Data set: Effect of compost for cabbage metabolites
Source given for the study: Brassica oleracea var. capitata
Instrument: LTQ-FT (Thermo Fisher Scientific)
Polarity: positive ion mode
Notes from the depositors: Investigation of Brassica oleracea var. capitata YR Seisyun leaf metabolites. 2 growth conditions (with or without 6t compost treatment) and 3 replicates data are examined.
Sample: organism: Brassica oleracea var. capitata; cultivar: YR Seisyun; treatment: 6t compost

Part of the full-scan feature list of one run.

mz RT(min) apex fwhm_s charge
1360.762 4.59 2.8e4 6 2
380.032 4.59 2.4e4 8 -
405.209 4.59 2.0e4 6 -
405.459 4.59 1.5e4 6 -
154.000 4.59 1.4e4 6 -
307.989 4.59 1.3e4 11 -
405.201 4.59 1.3e4 6 2
834.409 4.59 1.1e4 13 2
1080.554 4.59 8.6e3 11 3
309.986 4.59 7.8e3 6 -
579.271 4.59 7.4e3 14 -
304.641 4.62 4.6e4 8 -
540.612 4.62 4.3e4 5 3
267.951 4.62 4.1e4 10 -
625.276 4.62 3.5e4 8 1
1119.727 4.62 2.5e4 8 1
1114.554 4.62 2.4e4 8 -
405.196 4.62 2.2e4 8 2
311.992 4.62 2.1e4 9 -
641.271 4.62 2.0e4 8 -
405.447 4.62 1.6e4 6 -
612.290 4.62 1.5e4 16 -
304.646 4.62 1.4e4 8 2
311.988 4.62 1.4e4 6 1
609.314 4.62 1.4e4 8 -
269.948 4.62 1.2e4 8 -
405.461 4.62 1.2e4 5 -
1495.809 4.62 1.1e4 11 -
153.999 4.62 1.1e4 6 -
818.368 4.62 1.0e4 8 -
1102.618 4.62 9.9e3 11 1
154.000 4.62 9.4e3 14 -
405.451 4.62 8.4e3 8 -
818.397 4.62 8.2e3 6 2
154.997 4.62 8.1e3 6 -
611.263 4.62 7.9e3 8 -
829.391 4.62 7.7e3 16 -
608.266 4.62 7.4e3 16 -
305.143 4.62 6.9e3 8 -
1114.520 4.62 6.8e3 11 1
550.852 4.62 6.7e3 13 -
311.995 4.67 3.5e4 9 -
1123.719 4.85 1.6e4 13 -
380.032 5.01 1.6e4 23 -
154.000 5.01 6.6e3 24 -
236.184 5.04 3.7e4 16 -
311.992 5.04 1.7e4 11 -
308.997 5.04 1.0e4 7 -
313.992 5.04 8.0e3 33 -
405.207 5.04 6.8e3 17 -
377.041 5.06 9.5e3 21 -
235.179 5.10 4.0e4 19 -
265.954 5.10 3.1e4 11 -
540.612 5.10 2.3e4 16 -
818.899 5.10 8.9e3 8 -
307.989 5.10 7.4e3 14 -
810.338 5.20 1.7e4 16 -
540.947 5.20 1.7e4 21 -
307.989 5.20 1.1e4 6 -
269.947 5.20 8.6e3 18 -
309.005 5.22 1.9e4 10 -
311.002 5.26 1.3e4 9 -
235.179 5.29 3.6e4 31 -
1123.719 5.34 1.4e4 13 -
265.954 5.37 4.3e4 13 -
267.950 5.37 4.0e4 9 -
540.612 5.37 2.3e4 9 -
380.032 5.37 1.9e4 14 -
405.447 5.37 1.6e4 13 -
551.352 5.37 1.2e4 11 -
153.998 5.37 1.1e4 13 -
310.994 5.37 1.0e4 9 -
1362.768 5.37 9.9e3 17 -
1080.219 5.37 9.7e3 11 -
269.948 5.37 9.7e3 25 -
818.897 5.37 8.9e3 9 -
154.001 5.37 8.7e3 26 -
265.952 5.37 8.1e3 11 -
267.951 5.41 2.0e4 16 -
236.182 5.52 7.5e3 27 -
829.391 5.67 7.3e3 23 2
625.277 5.69 4.0e4 12 1
1360.764 5.69 3.3e4 9 2
1119.727 5.69 2.7e4 20 -
304.634 5.69 2.5e4 15 -
1114.555 5.69 2.5e4 14 2
405.196 5.69 2.4e4 9 -
405.447 5.69 2.4e4 11 -
304.646 5.69 1.9e4 9 2
641.272 5.69 1.8e4 12 -
304.636 5.69 1.8e4 8 2
834.409 5.69 1.6e4 12 2
1080.554 5.69 1.6e4 11 -
405.200 5.69 1.5e4 9 -
811.899 5.69 1.4e4 6 -
821.909 5.69 1.4e4 22 -
818.899 5.69 1.4e4 9 -
405.207 5.69 1.3e4 10 -
153.998 5.69 1.2e4 14 -
154.997 5.69 1.1e4 9 -
561.843 5.69 9.2e3 68 2
818.369 5.69 9.0e3 9 1
378.025 5.69 8.4e3 15 -
308.997 5.69 7.9e3 15 -
609.238 5.72 4.5e4 9 1
810.340 5.72 3.7e4 8 2
235.183 5.72 3.4e4 6 -
154.001 5.72 2.3e4 6 -
1101.633 5.72 2.0e4 53 1
307.989 5.72 1.7e4 8 -
269.948 5.72 1.6e4 10 -
304.644 5.72 1.4e4 8 2
311.999 5.72 1.4e4 9 -
657.267 5.72 1.2e4 9 -
579.271 5.72 1.2e4 14 -
305.143 5.72 1.0e4 10 -
1361.214 5.72 8.1e3 10 -
154.002 5.72 7.7e3 6 -
810.302 5.72 7.4e3 6 -
308.010 5.72 7.3e3 9 -
235.176 5.77 3.1e4 41 -
1104.708 5.77 1.6e4 15 -
405.460 5.77 1.4e4 14 -
311.988 5.77 1.3e4 22 -
1080.890 5.77 1.3e4 15 -
405.452 5.77 1.1e4 11 -
818.395 5.77 1.1e4 12 -
307.989 5.77 9.7e3 5 -
1101.768 5.77 9.6e3 27 -
304.629 5.77 9.2e3 9 -
309.986 5.77 8.8e3 14 -
405.455 5.77 8.8e3 16 -
405.698 5.77 7.8e3 14 -
818.870 5.77 7.7e3 11 -
305.135 5.77 6.7e3 15 -
235.176 5.96 1.4e4 7 -
304.641 6.12 3.9e4 14 -
811.374 6.12 3.8e4 12 -
540.612 6.12 3.2e4 12 -
1362.268 6.12 2.2e4 9 -
311.988 6.12 1.0e4 6 -
432.171 6.20 3.0e4 7 -
385.144 6.20 2.1e4 7 -
108.370 6.20 1.7e4 5 -
519.160 6.20 1.5e4 5 -
223.496 6.20 1.2e4 12 -
380.031 6.24 4.4e4 7 -
623.196 6.24 3.2e4 7 -
377.041 6.24 2.2e4 10 -
177.061 6.28 3.4e4 13 -
556.166 6.28 1.7e4 6 -
219.026 6.28 1.4e4 9 -
1189.435 6.31 4.4e4 8 -
147.076 6.31 3.9e4 25 -
174.076 6.34 1.6e4 6 -
376.028 6.36 2.8e4 19 -
381.070 6.39 4.7e4 23 -
707.221 6.39 3.8e4 17 -
476.160 6.39 3.3e4 10 -
494.147 6.39 2.7e4 10 -
462.181 6.39 2.6e4 15 -
441.100 6.39 2.6e4 35 -
494.138 6.39 2.3e4 12 -
723.181 6.39 2.3e4 17 -
489.177 6.39 1.8e4 21 -
223.498 6.39 1.4e4 17 -
836.270 6.41 4.3e4 15 -
458.181 6.41 3.8e4 10 -
885.249 6.41 1.2e4 7 -
458.173 6.46 3.4e4 7 -
702.253 6.46 3.3e4 12 -
864.318 6.46 3.1e4 7 -
379.038 6.46 3.0e4 24 -
702.282 6.46 2.9e4 12 -
522.185 6.46 1.6e4 12 -
432.159 6.46 9.7e3 20 -
505.176 6.48 4.2e4 9 -
1174.407 6.48 4.1e4 10 -
1027.354 6.48 3.7e4 6 -
723.162 6.51 2.7e4 19 -
236.184 6.51 2.3e4 6 -
204.087 6.51 2.1e4 8 -
1044.313 6.51 1.3e4 10 -
264.066 6.54 4.4e4 14 -
162.076 6.54 3.9e4 5 -
365.105 6.54 2.4e4 26 -
1495.811 6.54 2.2e4 24 -
489.186 6.54 1.6e4 20 -
606.187 6.56 4.5e4 10 -
475.177 6.56 4.2e4 25 -
205.118 6.56 2.7e4 9 -
383.077 6.56 2.5e4 13 -
222.097 6.56 2.0e4 7 -
448.166 6.56 1.6e4 11 -
380.022 6.56 9.9e3 21 -
644.143 6.59 4.5e4 11 -
381.083 6.59 3.2e4 23 -
264.074 6.59 3.1e4 15 -
249.206 6.59 2.8e4 23 -
965.330 6.59 2.1e4 7 -
